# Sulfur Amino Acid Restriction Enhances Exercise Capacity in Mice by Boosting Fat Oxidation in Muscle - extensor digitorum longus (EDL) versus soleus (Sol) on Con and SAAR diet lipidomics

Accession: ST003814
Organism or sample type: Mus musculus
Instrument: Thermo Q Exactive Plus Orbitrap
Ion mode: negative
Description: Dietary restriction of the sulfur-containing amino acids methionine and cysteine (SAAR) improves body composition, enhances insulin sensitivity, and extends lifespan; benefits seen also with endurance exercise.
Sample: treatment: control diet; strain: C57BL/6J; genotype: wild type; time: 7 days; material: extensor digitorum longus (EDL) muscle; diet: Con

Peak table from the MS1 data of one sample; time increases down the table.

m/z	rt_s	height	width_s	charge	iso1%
860.591	660	8.1e5	66	-	-
880.571	660	4.5e5	13	1	54
393.268	660	1.3e5	6	-	-
725.642	660	1.3e5	11	-	-
250.145	660	1.3e5	17	-	-
962.572	660	1.2e5	25	1	42
872.523	660	1.1e5	15	1	49
339.291	660	1.1e5	18	-	-
379.284	660	1.1e5	17	-	-
780.593	660	1.0e5	59	-	-
330.252	660	1.0e5	8	-	-
554.487	660	1.0e5	13	-	-
583.245	660	9.9e4	15	-	-
842.633	660	8.7e4	61	-	-
257.819	661	2.1e5	59	-	-
554.313	661	1.1e5	13	-	-
283.192	661	9.6e4	58	-	-
493.426	661	8.5e4	17	-	-
435.384	663	3.1e5	11	1	24
539.468	663	1.7e5	18	1	33
878.556	663	1.4e5	20	1	57
567.499	663	1.4e5	15	-	-
831.557	663	1.4e5	52	1	77
579.500	663	1.3e5	20	1	38
897.480	663	1.3e5	8	-	-
856.573	663	1.2e5	8	-	-
234.976	663	9.7e4	55	-	-
471.333	663	9.6e4	13	-	-
527.293	663	8.7e4	15	-	-
341.270	664	8.7e5	10	1	29
551.338	664	3.5e5	11	1	31
541.501	664	2.1e5	8	1	41
459.327	664	1.7e5	13	1	36
638.441	664	1.5e5	17	1	47
549.489	664	9.1e4	18	-	-
872.566	666	7.6e5	11	1	54
449.255	666	4.3e5	10	1	28
457.369	666	2.7e5	13	-	-
467.447	666	1.9e5	14	1	31
485.231	666	1.9e5	10	1	40
